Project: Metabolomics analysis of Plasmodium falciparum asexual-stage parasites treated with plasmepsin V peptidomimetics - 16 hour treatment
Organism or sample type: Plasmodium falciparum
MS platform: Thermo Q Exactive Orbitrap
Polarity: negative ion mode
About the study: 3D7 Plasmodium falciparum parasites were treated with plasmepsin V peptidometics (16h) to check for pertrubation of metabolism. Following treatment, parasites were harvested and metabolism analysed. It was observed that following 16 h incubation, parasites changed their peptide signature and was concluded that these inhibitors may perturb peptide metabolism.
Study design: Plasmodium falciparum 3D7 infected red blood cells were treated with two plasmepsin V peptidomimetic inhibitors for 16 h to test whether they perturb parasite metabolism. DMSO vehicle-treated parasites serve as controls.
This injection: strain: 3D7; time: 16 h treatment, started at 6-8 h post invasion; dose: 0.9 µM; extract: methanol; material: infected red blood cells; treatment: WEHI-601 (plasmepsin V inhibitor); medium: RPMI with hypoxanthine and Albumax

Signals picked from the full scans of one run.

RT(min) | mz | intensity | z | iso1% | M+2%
14.01 | 567.828 | 3.0e5 | - | - | -
14.01 | 401.991 | 2.0e5 | - | - | -
14.01 | 96.963 | 1.5e5 | - | - | -
14.01 | 477.922 | 1.0e5 | - | - | -
14.01 | 717.692 | 9.6e4 | - | - | -
14.01 | 99.970 | 7.9e4 | - | - | -
14.03 | 171.832 | 2.6e5 | - | - | -
14.03 | 565.831 | 1.8e5 | - | - | -
14.03 | 193.036 | 1.1e5 | - | - | -
14.03 | 643.759 | 9.8e4 | - | - | -
14.03 | 313.904 | 8.3e4 | - | - | -
14.03 | 403.989 | 8.2e4 | - | - | -
14.04 | 191.056 | 3.2e5 | - | - | -
14.04 | 453.942 | 2.4e5 | - | - | -
14.04 | 569.826 | 1.6e5 | - | - | -
14.04 | 354.054 | 1.2e5 | - | - | -
14.04 | 175.061 | 1.1e5 | - | - | -
14.06 | 215.016 | 1.6e5 | - | - | -
14.06 | 215.061 | 1.5e5 | - | - | -
14.06 | 96.963 | 1.5e5 | - | - | -
14.06 | 475.924 | 1.2e5 | - | - | -
14.06 | 304.062 | 1.1e5 | - | - | -
14.06 | 257.078 | 1.0e5 | - | - | -
14.07 | 347.075 | 2.6e5 | - | - | -
14.07 | 455.939 | 2.0e5 | - | - | -
14.07 | 800.967 | 1.1e5 | - | - | -
14.07 | 195.032 | 1.1e5 | - | - | -
14.07 | 195.086 | 8.5e4 | - | - | -
14.09 | 254.078 | 2.8e5 | - | - | -
14.09 | 495.893 | 1.4e5 | - | - | -
14.09 | 364.035 | 1.4e5 | - | - | -
14.09 | 653.116 | 1.4e5 | - | - | -
14.09 | 663.087 | 1.4e5 | - | - | -
14.10 | 167.837 | 3.0e5 | - | - | -
14.10 | 215.067 | 2.6e5 | - | - | -
14.10 | 418.113 | 1.9e5 | - | - | -
14.10 | 136.863 | 1.7e5 | - | - | -
14.10 | 210.089 | 1.6e5 | - | - | -
14.12 | 551.032 | 1.2e5 | - | - | -
14.12 | 131.046 | 7.7e4 | - | - | -
14.14 | 218.067 | 2.7e5 | - | - | -
14.14 | 689.074 | 2.4e5 | - | - | -
14.14 | 176.826 | 1.9e5 | - | - | -
14.14 | 216.025 | 7.3e4 | - | - | -
14.15 | 112.896 | 2.9e5 | - | - | -
14.15 | 549.035 | 2.0e5 | - | - | -
14.15 | 245.043 | 1.9e5 | - | - | -
14.15 | 362.121 | 1.7e5 | - | - | -
14.15 | 727.039 | 1.5e5 | - | - | -
14.15 | 173.830 | 1.5e5 | - | - | -
14.15 | 96.976 | 1.3e5 | - | - | -
14.15 | 153.532 | 7.4e4 | - | - | -
14.15 | 367.106 | 5.5e4 | - | - | -
14.17 | 143.046 | 2.1e5 | - | - | -
14.17 | 98.964 | 1.4e5 | - | - | -
14.17 | 390.038 | 1.4e5 | - | - | -
14.17 | 160.007 | 1.3e5 | - | - | -
14.17 | 263.017 | 1.2e5 | - | - | -
14.17 | 288.965 | 6.3e4 | - | - | -
14.18 | 511.079 | 1.4e5 | - | - | -
14.18 | 96.982 | 1.3e5 | - | - | -
14.18 | 177.034 | 1.2e5 | - | - | -
14.18 | 421.961 | 1.1e5 | - | - | -
14.20 | 87.056 | 1.2e5 | - | - | -
14.21 | 205.992 | 2.0e5 | - | - | -
14.21 | 717.480 | 1.9e5 | - | - | -
14.21 | 491.309 | 1.8e5 | - | - | -
14.21 | 131.066 | 1.6e5 | - | - | -
14.21 | 225.062 | 1.1e5 | - | - | -
14.21 | 135.541 | 9.6e4 | - | - | -
14.21 | 274.105 | 5.9e4 | - | - | -
14.23 | 92.933 | 2.4e5 | - | - | -
14.23 | 231.062 | 2.3e5 | - | - | -
14.23 | 279.925 | 1.1e5 | - | - | -
14.23 | 112.986 | 1.0e5 | - | - | -
14.23 | 92.928 | 9.0e4 | - | - | -
14.23 | 420.965 | 8.9e4 | - | - | -
14.24 | 190.039 | 3.2e5 | - | - | -
14.24 | 155.059 | 1.1e5 | - | - | -
14.24 | 489.143 | 1.0e5 | - | - | -
14.24 | 186.829 | 1.0e5 | - | - | -
14.24 | 315.901 | 9.5e4 | - | - | -
14.24 | 247.040 | 9.2e4 | - | - | -
14.24 | 597.388 | 7.9e4 | - | - | -
14.24 | 301.927 | 7.4e4 | - | - | -
14.24 | 100.971 | 6.6e4 | - | - | -
14.26 | 168.043 | 3.2e5 | - | - | -
14.26 | 230.018 | 2.7e5 | - | - | -
14.26 | 250.093 | 2.7e5 | - | - | -
14.26 | 227.995 | 2.3e5 | - | - | -
14.26 | 192.036 | 1.6e5 | - | - | -
14.26 | 168.067 | 1.1e5 | - | - | -
14.26 | 277.928 | 1.1e5 | - | - | -
14.26 | 240.798 | 8.9e4 | - | - | -
14.26 | 313.128 | 7.0e4 | - | - | -
14.26 | 99.970 | 6.9e4 | - | - | -
14.27 | 229.992 | 1.1e5 | - | - | -
14.27 | 127.051 | 6.4e4 | - | - | -
14.29 | 220.033 | 1.7e5 | - | - | -
14.29 | 381.989 | 1.0e5 | - | - | -
14.29 | 241.951 | 8.0e4 | - | - | -
14.29 | 113.952 | 7.2e4 | - | - | -
14.29 | 284.268 | 6.6e4 | - | - | -
14.29 | 243.948 | 6.0e4 | - | - | -
14.31 | 191.984 | 9.0e4 | - | - | -
14.31 | 238.801 | 6.9e4 | - | - | -
14.31 | 208.858 | 5.8e4 | - | - | -
14.31 | 152.012 | 5.7e4 | - | - | -
14.31 | 314.730 | 5.5e4 | - | - | -
14.32 | 246.814 | 1.7e5 | - | - | -
14.32 | 174.879 | 1.0e5 | - | - | -
14.32 | 322.744 | 8.1e4 | - | - | -
14.32 | 320.747 | 7.2e4 | - | - | -
14.32 | 223.985 | 5.7e4 | - | - | -
14.34 | 248.811 | 1.6e5 | - | - | -
14.34 | 196.926 | 1.1e5 | - | - | -
14.34 | 234.882 | 8.6e4 | - | - | -
14.34 | 96.982 | 6.9e4 | - | - | -
14.34 | 386.724 | 6.8e4 | - | - | -
14.35 | 172.882 | 2.2e5 | - | - | -
14.35 | 312.791 | 1.3e5 | - | - | -
14.35 | 250.809 | 7.9e4 | - | - | -
14.35 | 274.835 | 7.1e4 | - | - | -
14.35 | 372.794 | 7.0e4 | - | - | -
14.35 | 122.985 | 7.0e4 | - | - | -
14.35 | 302.781 | 6.6e4 | - | - | -
14.35 | 265.951 | 6.5e4 | - | - | -
14.35 | 190.892 | 6.5e4 | - | - | -
14.37 | 230.846 | 1.5e5 | - | - | -
14.37 | 272.838 | 1.3e5 | - | - | -
14.37 | 282.015 | 1.1e5 | - | - | -
14.37 | 218.007 | 1.0e5 | - | - | -
14.37 | 384.726 | 7.3e4 | - | - | -
14.37 | 221.976 | 7.2e4 | - | - | -
14.37 | 346.771 | 5.5e4 | - | - | -
14.37 | 241.012 | 5.5e4 | - | - | -
14.38 | 228.848 | 2.7e5 | - | - | -
14.38 | 310.794 | 2.4e5 | - | - | -
14.38 | 219.979 | 1.9e5 | - | - | -
14.38 | 412.748 | 7.5e4 | - | - | -
14.38 | 304.778 | 6.7e4 | - | - | -
14.40 | 246.062 | 1.5e5 | - | - | -
14.40 | 254.019 | 9.7e4 | - | - | -
14.40 | 259.932 | 8.4e4 | - | - | -
14.40 | 410.750 | 7.2e4 | - | - | -
14.42 | 257.934 | 1.7e5 | - | - | -
14.42 | 313.901 | 7.6e4 | - | - | -
14.42 | 291.974 | 6.1e4 | - | - | -
14.43 | 395.846 | 8.7e4 | - | - | -
14.43 | 381.969 | 6.1e4 | - | - | -
14.43 | 397.844 | 5.5e4 | - | - | -
14.45 | 110.985 | 1.7e5 | - | - | -
14.45 | 468.130 | 7.8e4 | - | - | -
14.45 | 116.953 | 6.2e4 | - | - | -
14.46 | 100.986 | 1.3e5 | - | - | -
14.46 | 130.087 | 1.0e5 | - | - | -
14.46 | 160.956 | 8.5e4 | - | - | -
14.46 | 142.917 | 8.1e4 | - | - | -
14.46 | 329.930 | 6.8e4 | - | - | -
14.46 | 144.976 | 6.4e4 | - | - | -
14.46 | 256.236 | 6.4e4 | - | - | -
14.48 | 146.061 | 9.5e4 | - | - | -
14.48 | 598.732 | 6.8e4 | - | - | -
14.48 | 523.825 | 6.2e4 | - | - | -
14.50 | 461.824 | 1.3e5 | - | - | -
14.50 | 247.984 | 1.1e5 | - | - | -
14.50 | 196.055 | 9.7e4 | - | - | -
14.51 | 101.024 | 1.3e5 | - | - | -
14.51 | 515.793 | 8.7e4 | - | - | -
14.51 | 744.792 | 7.8e4 | - | - | -
14.51 | 140.919 | 7.5e4 | - | - | -
14.53 | 559.783 | 1.7e5 | 1 | 16 | -
14.53 | 328.038 | 1.1e5 | - | - | -
14.53 | 285.050 | 1.0e5 | - | - | -
14.53 | 116.970 | 5.7e4 | - | - | -
14.54 | 146.022 | 3.2e5 | - | - | -
14.54 | 168.028 | 1.9e5 | - | - | -
14.54 | 326.109 | 1.9e5 | - | - | -
14.54 | 166.023 | 1.8e5 | - | - | -
14.54 | 383.914 | 1.2e5 | - | - | -
14.54 | 333.054 | 1.1e5 | - | - | -
14.54 | 644.836 | 1.0e5 | - | - | -
14.54 | 223.994 | 9.8e4 | - | - | -
14.54 | 659.740 | 9.8e4 | - | - | -
14.54 | 184.032 | 8.7e4 | - | - | -
14.56 | 228.081 | 3.6e5 | - | - | -
14.56 | 506.922 | 2.0e5 | - | - | -
14.56 | 377.880 | 2.0e5 | - | - | -
14.56 | 285.956 | 1.6e5 | - | - | -
14.56 | 534.256 | 1.3e5 | - | - | -
14.56 | 339.072 | 1.0e5 | - | - | -
14.56 | 621.784 | 9.4e4 | - | - | -
14.56 | 284.961 | 8.9e4 | - | - | -
14.56 | 757.426 | 8.9e4 | - | - | -
14.56 | 169.008 | 8.4e4 | - | - | -
14.56 | 599.737 | 6.3e4 | - | - | -
14.56 | 491.085 | 5.7e4 | - | - | -
14.56 | 844.751 | 5.7e4 | - | - | -
14.56 | 377.027 | 5.6e4 | - | - | -
14.57 | 598.383 | 1.9e5 | 1 | 44 | -
14.57 | 544.879 | 1.8e5 | 1 | 15 | 44
14.57 | 402.021 | 1.1e5 | - | - | -
14.57 | 554.020 | 1.1e5 | - | - | -
14.57 | 629.933 | 8.6e4 | - | - | -
14.57 | 759.698 | 7.9e4 | - | - | -
14.57 | 721.742 | 7.2e4 | - | - | -
14.57 | 233.103 | 7.0e4 | - | - | -
14.57 | 516.064 | 6.5e4 | - | - | -
14.57 | 359.120 | 6.4e4 | - | - | -
14.57 | 529.041 | 6.0e4 | - | - | -
14.57 | 606.880 | 5.8e4 | - | - | -
14.57 | 661.738 | 5.6e4 | - | - | -
14.57 | 729.891 | 5.6e4 | - | - | -
14.57 | 375.135 | 5.4e4 | - | - | -
14.59 | 321.131 | 2.5e5 | 1 | 21 | -
14.59 | 147.043 | 2.0e5 | - | - | -
14.59 | 305.940 | 1.1e5 | - | - | -
14.59 | 591.976 | 1.0e5 | - | - | -
14.59 | 462.933 | 9.6e4 | - | - | -
14.59 | 741.503 | 9.6e4 | - | - | -
14.59 | 597.739 | 8.9e4 | - | - | -
14.59 | 508.922 | 6.9e4 | - | - | -
14.59 | 483.871 | 6.6e4 | - | - | -
14.59 | 157.051 | 5.7e4 | - | - | -
14.59 | 600.845 | 5.5e4 | - | - | -
14.61 | 146.026 | 3.4e5 | - | - | -
14.61 | 241.966 | 3.3e5 | - | - | -
14.61 | 521.826 | 1.7e5 | - | - | -
14.61 | 682.794 | 1.1e5 | - | - | -
14.61 | 281.979 | 1.0e5 | - | - | -
14.61 | 169.098 | 7.0e4 | - | - | -
14.62 | 459.826 | 2.8e5 | - | - | -
14.62 | 423.869 | 1.3e5 | - | - | -
14.62 | 759.425 | 8.8e4 | - | - | -
14.62 | 379.879 | 7.1e4 | - | - | -
14.62 | 129.020 | 6.0e4 | - | - | -
14.64 | 364.065 | 3.1e5 | - | - | -
14.64 | 405.983 | 2.5e5 | - | - | -
14.64 | 211.002 | 2.4e5 | - | - | -
14.64 | 532.258 | 1.7e5 | - | - | -
14.64 | 240.972 | 1.1e5 | - | - | -
14.64 | 131.035 | 1.0e5 | - | - | -
14.64 | 260.980 | 6.3e4 | - | - | -
14.65 | 101.024 | 2.1e5 | - | - | -
14.65 | 505.939 | 8.6e4 | - | - | -
14.65 | 561.781 | 7.2e4 | - | - | -
14.65 | 170.970 | 6.8e4 | - | - | -
14.67 | 161.046 | 3.1e5 | - | - | -
14.67 | 217.012 | 1.6e5 | - | - | -
14.67 | 156.991 | 1.4e5 | - | - | -
14.67 | 367.105 | 9.1e4 | - | - | -
14.67 | 300.049 | 6.1e4 | - | - | -
14.68 | 368.027 | 3.1e5 | - | - | -
14.68 | 113.024 | 2.7e5 | - | - | -
14.70 | 261.002 | 1.4e5 | - | - | -
14.70 | 149.046 | 1.1e5 | - | - | -
14.70 | 543.895 | 7.2e4 | - | - | -
14.70 | 820.709 | 6.7e4 | - | - | -
14.70 | 605.896 | 6.1e4 | - | - | -
14.70 | 294.179 | 5.8e4 | - | - | -
14.70 | 416.925 | 5.5e4 | - | - | -
14.72 | 145.039 | 2.1e5 | - | - | -
14.72 | 143.035 | 1.6e5 | - | - | -
14.72 | 116.943 | 1.1e5 | - | - | -
14.72 | 160.923 | 6.5e4 | - | - | -
14.72 | 126.980 | 5.6e4 | - | - | -
14.73 | 119.035 | 2.1e5 | - | - | -
14.73 | 145.050 | 2.0e5 | - | - | -
14.73 | 193.035 | 1.1e5 | - | - | -
14.73 | 180.060 | 7.9e4 | - | - | -
14.73 | 622.798 | 6.7e4 | - | - | -
14.73 | 696.715 | 5.5e4 | - | - | -
14.73 | 347.194 | 5.4e4 | - | - | -
14.75 | 597.398 | 3.5e5 | - | - | -
14.75 | 367.043 | 3.1e5 | 1 | 10 | -
14.75 | 304.115 | 2.8e5 | - | - | -
14.75 | 453.335 | 2.1e5 | - | - | -
14.75 | 145.053 | 2.0e5 | - | - | -
14.75 | 158.970 | 1.6e5 | - | - | -
14.75 | 167.044 | 9.4e4 | - | - | -
14.75 | 280.995 | 9.3e4 | - | - | -
14.75 | 168.991 | 9.2e4 | - | - | -
14.75 | 824.568 | 8.8e4 | - | - | -
14.75 | 218.992 | 7.7e4 | - | - | -
14.75 | 279.012 | 7.4e4 | - | - | -
14.75 | 378.895 | 7.4e4 | - | - | -
14.75 | 658.756 | 7.1e4 | - | - | -
14.76 | 109.041 | 9.4e4 | - | - | -
14.76 | 560.795 | 5.7e4 | - | - | -
14.76 | 363.081 | 5.7e4 | - | - | -
14.78 | 376.896 | 2.0e5 | - | - | -
14.78 | 125.036 | 1.1e5 | - | - | -
14.78 | 558.798 | 9.6e4 | - | - | -
14.78 | 720.757 | 8.4e4 | - | - | -
14.78 | 342.071 | 8.1e4 | - | - | -
14.78 | 385.147 | 7.5e4 | - | - | -
14.78 | 504.955 | 6.2e4 | - | - | -
14.78 | 484.885 | 6.0e4 | - | - | -
14.78 | 304.956 | 5.8e4 | - | - | -
14.79 | 520.842 | 2.4e5 | - | - | -
14.79 | 458.842 | 2.2e5 | - | - | -
14.79 | 116.974 | 1.2e5 | - | - | -
14.79 | 522.841 | 9.9e4 | - | - | -
14.79 | 160.973 | 8.8e4 | - | - | -
14.79 | 160.928 | 8.8e4 | - | - | -
14.79 | 682.802 | 6.4e4 | - | - | -
14.79 | 115.076 | 6.0e4 | - | - | -
14.79 | 542.911 | 5.9e4 | - | - | -
14.81 | 382.931 | 3.3e5 | - | - | -
14.81 | 404.999 | 1.8e5 | - | - | -
14.81 | 823.567 | 1.6e5 | - | - | -
14.81 | 193.065 | 1.3e5 | - | - | -
14.81 | 482.886 | 1.3e5 | - | - | -
14.81 | 620.800 | 1.3e5 | - | - | -
14.81 | 227.008 | 1.2e5 | - | - | -
14.81 | 460.841 | 7.2e4 | - | - | -
14.81 | 596.755 | 6.7e4 | - | - | -
14.81 | 223.010 | 5.7e4 | - | - | -
14.83 | 316.055 | 1.9e5 | - | - | -
14.83 | 598.402 | 1.3e5 | - | - | -
14.83 | 444.931 | 1.1e5 | - | - | -
14.83 | 384.929 | 9.9e4 | - | - | -
14.84 | 145.081 | 1.2e5 | - | - | -
14.84 | 582.843 | 9.9e4 | - | - | -
14.86 | 354.011 | 1.9e5 | - | - | -
14.86 | 391.967 | 1.2e5 | - | - | -
14.86 | 151.021 | 9.2e4 | - | - | -
14.86 | 333.178 | 7.9e4 | - | - | -
14.86 | 101.061 | 6.7e4 | - | - | -
14.86 | 514.808 | 5.9e4 | - | - | -
14.87 | 138.942 | 1.7e5 | - | - | -
14.87 | 491.923 | 6.5e4 | - | - | -
14.89 | 339.009 | 1.7e5 | - | - | -
14.89 | 132.047 | 6.6e4 | - | - | -
14.90 | 200.942 | 6.9e4 | - | - | -
14.90 | 169.098 | 5.6e4 | - | - | -
14.92 | 231.987 | 2.7e5 | - | - | -
14.92 | 309.897 | 2.7e5 | - | - | -
14.92 | 487.100 | 1.2e5 | - | - | -
14.92 | 340.980 | 1.1e5 | - | - | -
14.92 | 264.929 | 9.6e4 | - | - | -
14.92 | 266.011 | 6.9e4 | - | - | -
14.92 | 342.000 | 5.8e4 | - | - | -
14.94 | 346.875 | 1.2e5 | - | - | -
14.94 | 607.768 | 9.0e4 | - | - | -
14.94 | 745.682 | 7.7e4 | - | - | -
14.94 | 308.902 | 6.6e4 | - | - | -
14.94 | 609.767 | 5.8e4 | - | - | -
14.95 | 445.810 | 2.9e5 | - | - | -
14.95 | 88.040 | 2.6e5 | - | - | -
14.95 | 115.004 | 2.4e5 | - | - | -
14.95 | 507.810 | 1.7e5 | - | - | -
14.95 | 303.024 | 1.3e5 | - | - | -
14.95 | 97.984 | 1.1e5 | - | - | -
14.95 | 133.028 | 6.9e4 | - | - | -
14.95 | 369.899 | 6.9e4 | - | - | -
14.95 | 509.809 | 6.7e4 | - | - | -
14.95 | 707.725 | 6.1e4 | - | - | -
14.97 | 267.072 | 1.9e5 | - | - | -
14.97 | 132.014 | 1.6e5 | - | - | -
14.97 | 409.853 | 1.4e5 | - | - | -
14.97 | 545.766 | 1.4e5 | - | - | -
14.97 | 447.809 | 1.1e5 | - | - | -
14.97 | 132.044 | 8.8e4 | - | - | -
14.97 | 378.936 | 8.7e4 | - | - | -
14.97 | 430.062 | 7.0e4 | - | - | -
14.97 | 547.765 | 6.4e4 | - | - | -
14.98 | 363.865 | 2.0e5 | - | - | -
14.98 | 467.014 | 1.3e5 | - | - | -
14.98 | 645.725 | 7.1e4 | - | - | -
14.98 | 114.936 | 6.5e4 | - | - | -
15.00 | 116.956 | 3.4e5 | - | - | -
15.01 | 501.777 | 9.9e4 | - | - | -
15.01 | 102.056 | 9.8e4 | - | - | -
15.03 | 371.989 | 2.3e5 | - | - | -
15.03 | 290.043 | 2.0e5 | - | - | -
15.03 | 116.951 | 1.6e5 | - | - | -
15.03 | 236.836 | 8.6e4 | - | - | -
15.06 | 679.505 | 1.2e5 | - | - | -
15.06 | 409.945 | 8.5e4 | - | - | -
15.08 | 243.099 | 2.2e5 | - | - | -
15.08 | 114.020 | 1.8e5 | - | - | -
15.08 | 255.072 | 1.1e5 | - | - | -
15.09 | 242.151 | 1.2e5 | - | - | -
15.09 | 568.828 | 5.6e4 | - | - | -
15.11 | 583.383 | 7.4e4 | - | - | -
15.11 | 210.029 | 7.4e4 | - | - | -
15.13 | 406.871 | 2.7e5 | - | - | -
15.13 | 368.915 | 2.0e5 | - | - | -
15.13 | 430.915 | 8.9e4 | - | - | -
15.13 | 606.783 | 8.8e4 | - | - | -
15.13 | 239.077 | 7.6e4 | - | - | -
15.14 | 116.951 | 1.8e5 | - | - | -
15.14 | 444.826 | 1.7e5 | - | - | -
15.14 | 226.967 | 1.1e5 | - | - | -
15.14 | 247.039 | 8.7e4 | - | - | -
15.14 | 408.869 | 8.7e4 | - | - | -
15.14 | 446.826 | 6.0e4 | - | - | -
15.16 | 506.827 | 1.4e5 | - | - | -
15.16 | 116.943 | 1.3e5 | - | - | -
